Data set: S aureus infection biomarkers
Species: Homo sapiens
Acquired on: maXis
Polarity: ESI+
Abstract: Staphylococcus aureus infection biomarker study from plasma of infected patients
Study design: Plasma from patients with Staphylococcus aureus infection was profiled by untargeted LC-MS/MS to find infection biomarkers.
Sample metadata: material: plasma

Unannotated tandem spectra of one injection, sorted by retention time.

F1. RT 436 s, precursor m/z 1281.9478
• 104.105 | 53
• 184.072 | 1000
• 185.076 | 54
• 524.374 | 474
• 525.377 | 129
• 758.575 | 409
• 759.579 | 194
• 760.588 | 49
• 1281.948 | 131

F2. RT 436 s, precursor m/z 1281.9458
• 104.106 | 44
• 184.074 | 1000
• 185.077 | 60
• 524.376 | 361
• 525.379 | 101
• 758.576 | 283
• 759.581 | 118
• 1281.944 | 69

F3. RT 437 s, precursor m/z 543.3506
• 86.098 | 61
• 104.089 | 91
• 104.106 | 317
• 146.980 | 99
• 163.014 | 41
• 176.993 | 61
• 180.956 | 53
• 181.026 | 51
• 184.074 | 581
• 216.974 | 43
• 299.064 | 112
• 319.211 | 53
• 337.214 | 100
• 341.315 | 196
• 342.322 | 43
• 422.276 | 45
• 443.246 | 56
• 478.332 | 42
• 487.208 | 54
• 487.283 | 1000
• 506.352 | 40

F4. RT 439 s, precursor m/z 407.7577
• 86.096 | 85
• 123.121 | 60
• 124.998 | 253
• 163.014 | 224
• 170.020 | 54
• 171.000 | 111
• 181.057 | 48
• 184.073 | 1000
• 184.986 | 49
• 189.005 | 176
• 199.024 | 52
• 201.002 | 84
• 203.026 | 61
• 225.041 | 61
• 240.102 | 60
• 253.050 | 46
• 262.257 | 122
• 264.271 | 175
• 307.142 | 49
• 319.197 | 46
• 334.171 | 147
• 335.165 | 99

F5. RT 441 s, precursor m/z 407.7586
• 86.093 | 132
• 107.087 | 67
• 124.999 | 192
• 142.996 | 59
• 144.995 | 49
• 153.020 | 53
• 155.013 | 55
• 159.009 | 67
• 162.006 | 49
• 163.017 | 250
• 167.034 | 49
• 168.988 | 83
• 183.033 | 64
• 184.074 | 1000
• 184.996 | 48
• 189.003 | 73
• 216.982 | 49
• 239.236 | 98
• 262.254 | 173
• 264.271 | 286
• 334.175 | 101
• 335.167 | 138

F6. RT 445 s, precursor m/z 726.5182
• 89.059 | 56
• 93.069 | 40
• 146.983 | 230
• 147.046 | 43
• 147.119 | 43
• 177.108 | 40
• 184.073 | 1000
• 269.224 | 44
• 279.267 | 70
• 339.304 | 46
• 361.275 | 287
• 362.281 | 109
• 364.260 | 49
• 521.454 | 100
• 522.466 | 43
• 542.494 | 66
• 543.445 | 103
• 544.454 | 69
• 666.489 | 54
• 667.426 | 120
• 667.505 | 40

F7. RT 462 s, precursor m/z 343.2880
• 86.097 | 45
• 98.986 | 41
• 124.999 | 278
• 184.075 | 1000
• 256.272 | 59
• 264.269 | 648
• 265.269 | 74

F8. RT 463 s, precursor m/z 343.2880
• 82.061 | 58
• 86.097 | 108
• 98.984 | 60
• 125.001 | 312
• 126.004 | 52
• 184.072 | 1000
• 185.075 | 119
• 264.269 | 854
• 265.273 | 206

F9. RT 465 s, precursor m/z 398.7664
• 86.095 | 65
• 124.999 | 151
• 163.016 | 161
• 181.055 | 51
• 184.073 | 1000
• 185.080 | 80
• 198.044 | 44
• 216.974 | 46
• 220.002 | 40
• 224.062 | 42
• 240.013 | 51
• 254.012 | 43
• 256.009 | 62
• 257.999 | 55
• 264.267 | 136
• 273.018 | 104
• 274.021 | 57
• 313.204 | 60
• 319.198 | 166
• 331.212 | 46
• 337.206 | 431
• 338.212 | 105

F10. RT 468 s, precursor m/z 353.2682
• 124.999 | 202
• 184.073 | 1000
• 185.077 | 54
• 264.270 | 532
• 265.271 | 109

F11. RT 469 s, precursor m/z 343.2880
• 98.983 | 63
• 125.000 | 287
• 184.073 | 1000
• 185.077 | 51
• 256.270 | 50
• 264.270 | 512
• 265.273 | 107

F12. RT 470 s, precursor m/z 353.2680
• 124.999 | 130
• 184.074 | 1000
• 185.077 | 62
• 264.269 | 583
• 265.272 | 113

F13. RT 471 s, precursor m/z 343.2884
• 98.982 | 42
• 124.999 | 173
• 184.073 | 1000
• 185.077 | 59
• 264.269 | 509
• 265.274 | 112

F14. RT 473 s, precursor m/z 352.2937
• 86.095 | 55
• 125.000 | 185
• 184.073 | 1000
• 185.077 | 65
• 264.269 | 632
• 265.273 | 110

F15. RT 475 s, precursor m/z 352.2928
• 86.095 | 41
• 124.999 | 150
• 184.074 | 1000
• 185.078 | 55
• 256.263 | 41
• 264.270 | 657
• 265.271 | 107

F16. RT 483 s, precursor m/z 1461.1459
• 184.073 | 1000
• 185.076 | 46
• 703.580 | 122
• 704.583 | 45
• 758.576 | 111
• 759.580 | 44

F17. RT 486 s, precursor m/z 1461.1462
• 184.073 | 1000
• 185.077 | 52
• 703.583 | 111
• 758.577 | 107
• 759.580 | 43

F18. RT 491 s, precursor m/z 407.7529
• 102.092 | 65
• 124.998 | 44
• 140.985 | 67
• 153.021 | 74
• 163.014 | 171
• 169.012 | 43
• 174.989 | 76
• 181.022 | 41
• 181.052 | 46
• 184.074 | 1000
• 185.074 | 59
• 189.004 | 109
• 201.031 | 53
• 203.024 | 71
• 204.997 | 43
• 258.002 | 75
• 262.254 | 83
• 264.274 | 172
• 334.165 | 98

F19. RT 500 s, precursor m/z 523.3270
• 104.108 | 76
• 125.003 | 37
• 135.115 | 26
• 163.015 | 33
• 169.017 | 28
• 169.080 | 28
• 180.036 | 26
• 184.073 | 625
• 185.075 | 70
• 197.074 | 28
• 226.054 | 26
• 258.009 | 29
• 264.269 | 57
• 339.289 | 33
• 467.263 | 101
• 521.316 | 154
• 523.326 | 1000

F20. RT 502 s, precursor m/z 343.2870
• 82.065 | 66
• 95.086 | 40
• 98.979 | 65
• 125.000 | 193
• 132.995 | 50
• 146.993 | 48
• 176.984 | 77
• 184.073 | 1000
• 236.242 | 111
• 264.270 | 612
• 265.275 | 61

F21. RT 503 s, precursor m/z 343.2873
• 86.095 | 43
• 95.086 | 40
• 125.001 | 191
• 184.045 | 64
• 184.074 | 1000
• 236.233 | 93
• 262.253 | 91
• 264.270 | 391
• 265.241 | 40
• 265.273 | 91

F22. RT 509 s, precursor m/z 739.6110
• 184.072 | 1000
• 185.081 | 82
• 282.280 | 43
• 306.280 | 52
• 313.278 | 65
• 341.302 | 106
• 381.298 | 291
• 599.505 | 53
• 601.520 | 683
• 602.529 | 109

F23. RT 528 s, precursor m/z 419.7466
• 86.095 | 230
• 124.999 | 461
• 130.999 | 149
• 140.983 | 301
• 143.000 | 117
• 153.992 | 149
• 156.989 | 103
• 157.021 | 132
• 159.009 | 105
• 163.016 | 397
• 167.003 | 119
• 168.996 | 158
• 170.992 | 123
• 174.994 | 125
• 181.022 | 237
• 184.073 | 1000
• 185.010 | 245
• 189.012 | 112
• 193.025 | 102
• 199.023 | 124
• 203.020 | 205
• 211.025 | 106

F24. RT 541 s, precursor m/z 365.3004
• 124.999 | 150
• 184.074 | 1000
• 185.077 | 45
• 262.254 | 412
• 264.269 | 62

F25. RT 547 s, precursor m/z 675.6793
• 97.099 | 68
• 111.116 | 63
• 114.091 | 71
• 121.101 | 70
• 128.107 | 60
• 135.116 | 102
• 139.111 | 49
• 149.131 | 92
• 156.138 | 57
• 163.148 | 77
• 170.154 | 54
• 177.163 | 49
• 184.073 | 703
• 184.171 | 54
• 198.186 | 58
• 226.217 | 58
• 268.266 | 54
• 303.306 | 209
• 321.316 | 352
• 322.318 | 65
• 338.342 | 1000
• 339.346 | 241

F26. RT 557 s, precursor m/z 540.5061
• 85.027 | 193
• 111.116 | 61
• 240.265 | 55
• 256.264 | 1000
• 257.271 | 155
• 274.274 | 109
• 281.297 | 85
• 282.275 | 212
• 283.266 | 503
• 284.266 | 74
• 284.296 | 321
• 285.293 | 65
• 295.143 | 57
• 311.293 | 317
• 312.300 | 201
• 481.423 | 55
• 540.508 | 646

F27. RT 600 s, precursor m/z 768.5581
• 105.069 | 49
• 119.085 | 41
• 121.100 | 45
• 131.083 | 40
• 133.101 | 57
• 145.098 | 41
• 184.073 | 696
• 203.181 | 161
• 267.268 | 100
• 269.229 | 46
• 330.279 | 84
• 339.291 | 44
• 341.305 | 725
• 342.310 | 130
• 361.276 | 53
• 627.537 | 1000
• 628.541 | 514
• 629.541 | 120

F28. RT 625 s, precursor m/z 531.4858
• 195.099 | 45
• 531.487 | 1000

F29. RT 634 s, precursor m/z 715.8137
• 109.099 | 106
• 111.110 | 99
• 121.101 | 77
• 184.072 | 330
• 239.232 | 151
• 247.238 | 55
• 265.255 | 122
• 282.281 | 140
• 308.298 | 78
• 313.282 | 56
• 339.282 | 49
• 575.495 | 130
• 576.485 | 42
• 577.341 | 41
• 577.520 | 1000
• 578.516 | 242

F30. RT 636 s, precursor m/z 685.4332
• 685.283 | 24
• 685.438 | 1000

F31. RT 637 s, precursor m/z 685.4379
• 683.542 | 8
• 685.437 | 1000

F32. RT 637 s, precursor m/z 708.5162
• 184.071 | 348
• 439.215 | 140
• 440.211 | 43
• 495.206 | 59
• 495.268 | 1000
• 496.282 | 144
• 497.268 | 76
• 497.305 | 44
• 551.329 | 917
• 552.328 | 293
• 553.348 | 68
• 607.393 | 623
• 608.401 | 293
• 609.408 | 92
• 639.504 | 55
• 663.454 | 469
• 664.462 | 303

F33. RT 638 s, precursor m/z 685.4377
• 552.325 | 5
• 685.438 | 1000

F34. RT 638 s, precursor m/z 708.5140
• 184.077 | 171
• 439.205 | 190
• 440.209 | 46
• 495.181 | 43
• 495.265 | 1000
• 496.272 | 332
• 497.265 | 60
• 551.331 | 956
• 552.333 | 305
• 553.334 | 70
• 607.393 | 897
• 608.394 | 287
• 609.394 | 61
• 639.475 | 45
• 639.511 | 53
• 663.363 | 54
• 663.454 | 633
• 664.464 | 215
• 665.468 | 68

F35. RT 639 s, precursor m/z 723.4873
• 439.204 | 132
• 440.207 | 55
• 495.265 | 616
• 496.269 | 175
• 551.329 | 706
• 552.330 | 239
• 553.333 | 62
• 607.393 | 502
• 608.394 | 167
• 663.460 | 261
• 664.456 | 140
• 685.438 | 1000
• 686.441 | 249

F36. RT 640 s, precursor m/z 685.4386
• 685.437 | 1000

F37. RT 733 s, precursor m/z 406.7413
• 86.095 | 127
• 124.999 | 293
• 130.998 | 93
• 140.984 | 163
• 142.997 | 84
• 157.014 | 111
• 163.014 | 629
• 167.001 | 91
• 169.014 | 112
• 170.993 | 83
• 174.988 | 208
• 176.983 | 99
• 181.024 | 149
• 184.071 | 1000
• 185.008 | 156
• 189.004 | 281
• 191.002 | 98
• 199.002 | 84
• 201.007 | 92
• 203.021 | 133
• 333.151 | 191
• 335.164 | 177

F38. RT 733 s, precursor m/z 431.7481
• 86.096 | 123
• 124.998 | 406
• 140.983 | 182
• 153.990 | 79
• 154.999 | 88
• 163.014 | 796
• 166.999 | 162
• 174.988 | 103
• 178.977 | 98
• 181.023 | 175
• 184.071 | 1000
• 185.011 | 79
• 186.989 | 75
• 189.004 | 174
• 191.000 | 123
• 209.009 | 96
• 211.024 | 80
• 223.025 | 82
• 256.002 | 97
• 382.168 | 90
• 383.168 | 73
• 419.254 | 244

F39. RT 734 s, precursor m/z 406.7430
• 86.095 | 148
• 124.999 | 450
• 140.983 | 116
• 163.014 | 785
• 174.988 | 127
• 178.981 | 110
• 181.024 | 237
• 184.072 | 1000
• 185.009 | 161
• 187.001 | 92
• 189.002 | 203
• 191.000 | 131
• 201.020 | 100
• 203.017 | 103
• 256.002 | 174
• 264.269 | 126
• 331.137 | 135
• 332.144 | 89
• 333.149 | 587
• 335.163 | 414
• 336.168 | 120
• 351.159 | 110

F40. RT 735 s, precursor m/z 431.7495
• 86.095 | 158
• 124.998 | 417
• 140.982 | 124
• 163.014 | 925
• 165.000 | 113
• 174.989 | 129
• 178.976 | 135
• 179.016 | 111
• 181.025 | 238
• 184.072 | 1000
• 185.011 | 86
• 189.003 | 140
• 199.021 | 93
• 209.009 | 94
• 225.028 | 108
• 256.003 | 226
• 262.252 | 88
• 264.265 | 118
• 329.178 | 84
• 383.166 | 187
• 419.253 | 316
• 420.262 | 97

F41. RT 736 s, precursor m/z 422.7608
• 86.096 | 54
• 124.996 | 138
• 163.013 | 227
• 181.025 | 87
• 184.073 | 401
• 197.052 | 54
• 198.964 | 44
• 216.976 | 66
• 226.897 | 44
• 249.080 | 41
• 256.001 | 43
• 282.886 | 41
• 283.094 | 43
• 313.207 | 42
• 331.215 | 79
• 335.165 | 63
• 343.191 | 62
• 367.192 | 1000
• 368.195 | 234
• 369.201 | 127
• 371.184 | 44
• 419.257 | 78

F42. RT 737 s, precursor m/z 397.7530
• 86.094 | 103
• 115.959 | 252
• 124.999 | 421
• 133.969 | 365
• 163.014 | 572
• 184.070 | 355
• 190.960 | 105
• 198.967 | 105
• 216.981 | 229
• 228.977 | 80
• 247.937 | 103
• 255.999 | 127
• 317.177 | 1000
• 318.183 | 203
• 319.193 | 359
• 320.200 | 85
• 331.218 | 353
• 335.185 | 723
• 336.190 | 163
• 337.202 | 918
• 338.202 | 155
• 339.219 | 156

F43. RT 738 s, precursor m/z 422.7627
• 86.095 | 131
• 124.998 | 138
• 153.016 | 63
• 163.015 | 203
• 169.021 | 61
• 181.020 | 84
• 184.070 | 335
• 216.976 | 99
• 256.001 | 73
• 257.071 | 62
• 313.199 | 90
• 331.210 | 118
• 337.208 | 113
• 343.190 | 103
• 361.203 | 62
• 367.153 | 117
• 367.191 | 1000
• 368.199 | 284
• 369.195 | 71
• 385.186 | 71
• 386.209 | 69
• 419.247 | 113
